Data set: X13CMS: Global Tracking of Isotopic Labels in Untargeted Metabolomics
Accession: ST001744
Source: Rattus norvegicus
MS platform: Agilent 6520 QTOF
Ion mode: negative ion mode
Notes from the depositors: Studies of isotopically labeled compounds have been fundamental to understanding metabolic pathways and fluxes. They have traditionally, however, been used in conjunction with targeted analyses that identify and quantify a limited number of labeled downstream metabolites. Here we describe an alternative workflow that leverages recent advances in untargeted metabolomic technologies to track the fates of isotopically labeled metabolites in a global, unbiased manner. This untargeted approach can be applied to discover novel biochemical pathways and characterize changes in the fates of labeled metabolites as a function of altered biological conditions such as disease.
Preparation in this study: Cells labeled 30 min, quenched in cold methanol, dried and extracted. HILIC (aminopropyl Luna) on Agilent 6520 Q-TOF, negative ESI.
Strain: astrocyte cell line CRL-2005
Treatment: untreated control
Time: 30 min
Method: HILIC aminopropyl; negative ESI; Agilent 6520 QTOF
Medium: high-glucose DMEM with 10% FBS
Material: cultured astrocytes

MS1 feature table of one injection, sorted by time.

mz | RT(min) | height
314.185 | 25.86 | 3.3e3
245.065 | 25.88 | 4.3e3
192.068 | 25.88 | 3.1e3
909.312 | 25.88 | 2.3e3
257.095 | 25.89 | 6.4e3
229.066 | 25.89 | 5.9e3
309.102 | 25.91 | 9.5e3
423.051 | 25.91 | 4.4e3
481.269 | 25.91 | 2.5e3
525.301 | 25.91 | 2.3e3
325.075 | 25.93 | 8.2e3
228.102 | 25.94 | 6.3e3
391.105 | 25.94 | 3.7e3
244.077 | 25.96 | 3.2e3
185.084 | 25.97 | 8.4e3
245.068 | 25.97 | 3.5e3
270.078 | 25.97 | 3.4e3
489.079 | 25.97 | 2.8e3
371.182 | 25.99 | 1.0e4
241.084 | 26.00 | 6.6e3
267.090 | 26.00 | 3.6e3
407.078 | 26.02 | 6.1e3
285.098 | 26.02 | 5.3e3
283.063 | 26.02 | 3.6e3
203.054 | 26.03 | 4.0e3
399.222 | 26.03 | 3.3e3
365.066 | 26.03 | 2.8e3
376.960 | 26.05 | 2.4e3
441.233 | 26.07 | 3.6e3
245.065 | 26.07 | 3.5e3
395.186 | 26.07 | 3.3e3
356.182 | 26.10 | 6.4e3
358.170 | 26.10 | 4.4e3
263.068 | 26.11 | 2.9e3
331.178 | 26.14 | 6.3e3
270.083 | 26.14 | 2.6e3
167.071 | 26.16 | 2.5e3
315.114 | 26.19 | 2.5e3
203.047 | 26.22 | 2.9e3
326.158 | 26.22 | 2.5e3
263.066 | 26.24 | 2.9e3
270.091 | 26.25 | 2.3e3
283.060 | 26.30 | 3.0e3
196.070 | 26.32 | 3.5e3
257.105 | 26.38 | 3.9e3
151.025 | 26.41 | 7.6e3
203.043 | 26.41 | 2.4e3
295.086 | 26.43 | 2.6e3
283.057 | 26.44 | 2.7e3
303.112 | 26.44 | 2.7e3
142.980 | 26.49 | 6.5e3
294.071 | 26.49 | 2.5e3
299.164 | 26.55 | 2.4e3
315.111 | 26.61 | 3.1e3
179.054 | 26.74 | 1.1e4
343.149 | 26.75 | 2.5e3
257.069 | 26.83 | 5.9e3
161.044 | 26.85 | 2.7e3
308.040 | 26.88 | 2.3e3
257.073 | 26.89 | 5.6e3
287.061 | 26.99 | 2.5e3
315.108 | 27.10 | 3.5e3
263.009 | 27.13 | 3.0e3
294.069 | 27.16 | 2.3e3
267.084 | 27.18 | 2.9e3
283.040 | 27.18 | 2.8e3
640.275 | 27.43 | 2.6e3
275.106 | 27.49 | 3.7e3
267.081 | 27.52 | 2.6e3
118.049 | 27.64 | 7.1e3
157.056 | 27.66 | 5.9e3
301.094 | 27.68 | 6.4e3
269.086 | 27.71 | 7.4e3
203.022 | 27.74 | 5.0e3
87.009 | 27.75 | 1.1e4
267.078 | 27.77 | 2.7e3
299.073 | 27.77 | 2.4e3
299.004 | 27.79 | 6.9e3
83.025 | 27.80 | 5.5e3
283.030 | 27.82 | 4.4e3
158.996 | 27.85 | 5.7e3
165.039 | 27.93 | 9.2e3
198.968 | 27.97 | 2.3e3
164.977 | 28.10 | 2.3e3
116.965 | 28.11 | 3.3e3
100.986 | 28.11 | 2.6e3
159.002 | 28.13 | 5.9e3
56.997 | 28.13 | 3.1e3
262.954 | 28.14 | 2.4e3
256.993 | 28.18 | 4.0e3
192.955 | 28.21 | 3.9e3
174.991 | 28.24 | 8.8e3
181.008 | 28.24 | 8.3e3
218.006 | 28.24 | 3.3e3
116.966 | 28.25 | 3.0e3
241.014 | 28.32 | 2.5e3
203.021 | 28.44 | 6.1e3
143.016 | 28.44 | 3.9e3
258.983 | 28.44 | 3.0e3
236.991 | 28.58 | 6.5e3
283.027 | 28.60 | 4.9e3
161.046 | 28.68 | 2.3e3
342.117 | 28.69 | 8.3e3
143.017 | 28.75 | 3.6e3
143.013 | 28.83 | 3.6e3
159.001 | 28.86 | 4.3e3
145.062 | 28.97 | 3.5e3
291.090 | 29.04 | 3.8e3
258.984 | 29.07 | 2.7e3
158.997 | 29.08 | 4.0e3
320.994 | 29.32 | 2.3e3
281.246 | 29.33 | 2.7e3
190.071 | 29.40 | 4.8e3
263.009 | 29.43 | 2.6e3
143.020 | 29.44 | 4.0e3
309.111 | 29.46 | 2.5e3
217.080 | 29.47 | 7.0e3
405.087 | 29.47 | 3.6e3
389.114 | 29.50 | 9.0e3
362.104 | 29.50 | 2.8e3
239.065 | 29.52 | 3.5e3
145.061 | 29.54 | 4.6e3
254.959 | 29.63 | 2.4e3
207.068 | 29.68 | 7.6e3
158.992 | 29.72 | 4.2e3
175.041 | 29.85 | 1.2e4
158.994 | 30.02 | 3.6e3
143.023 | 30.05 | 3.9e3
68.996 | 30.07 | 3.4e3
143.020 | 30.11 | 3.6e3
176.049 | 30.11 | 2.5e3
266.086 | 30.13 | 4.5e3
116.966 | 30.13 | 2.3e3
192.068 | 30.23 | 2.3e3
158.999 | 30.30 | 3.2e3
143.018 | 30.32 | 3.0e3
316.112 | 30.51 | 3.3e3
143.024 | 30.58 | 3.6e3
247.039 | 30.66 | 3.8e3
308.101 | 30.68 | 7.9e3
215.031 | 30.96 | 6.5e3
256.994 | 30.98 | 6.6e3
240.964 | 31.07 | 2.2e3
143.026 | 31.13 | 3.5e3
338.995 | 31.15 | 2.4e3
185.077 | 31.21 | 2.5e3
374.989 | 31.23 | 5.9e3
173.006 | 31.24 | 3.5e3
258.982 | 31.24 | 3.2e3
218.005 | 31.27 | 9.2e3
314.975 | 31.27 | 2.4e3
252.969 | 31.29 | 5.1e3
241.014 | 31.35 | 3.8e3
220.994 | 31.35 | 3.2e3
208.934 | 31.35 | 3.0e3
332.981 | 31.37 | 2.6e3
416.968 | 31.38 | 2.6e3
219.004 | 31.41 | 3.1e3
381.004 | 31.46 | 2.9e3
282.063 | 31.48 | 4.4e3
394.978 | 31.48 | 3.1e3
359.012 | 31.51 | 7.7e3
284.030 | 31.51 | 2.6e3
378.999 | 31.52 | 2.3e3
154.946 | 31.55 | 2.7e3
285.098 | 31.57 | 3.7e3
221.053 | 31.60 | 4.2e3
156.002 | 31.60 | 3.2e3
360.014 | 31.60 | 2.3e3
318.992 | 31.62 | 6.0e3
317.001 | 31.62 | 4.3e3
95.981 | 31.62 | 3.9e3
441.013 | 31.62 | 2.4e3
283.027 | 31.63 | 9.5e3
334.965 | 31.66 | 3.0e3
343.035 | 31.68 | 4.7e3
187.009 | 31.68 | 4.3e3
301.018 | 31.71 | 2.7e3
254.953 | 31.73 | 3.1e3
285.023 | 31.74 | 2.3e3
258.978 | 31.91 | 3.6e3
143.029 | 31.98 | 3.5e3
241.015 | 32.05 | 4.1e3
274.058 | 32.16 | 2.5e3
258.977 | 32.26 | 3.7e3
254.955 | 32.29 | 2.7e3
223.019 | 32.35 | 2.8e3
143.026 | 32.37 | 2.9e3
398.127 | 32.37 | 2.5e3
240.964 | 32.38 | 2.6e3
161.012 | 32.40 | 2.8e3
160.015 | 32.40 | 2.8e3
274.057 | 32.41 | 2.5e3
223.021 | 32.48 | 2.3e3
132.982 | 32.51 | 4.6e3
193.044 | 32.54 | 4.9e3
333.057 | 32.55 | 7.1e3
198.959 | 32.63 | 2.7e3
134.969 | 32.66 | 5.4e3
116.961 | 32.70 | 3.6e3
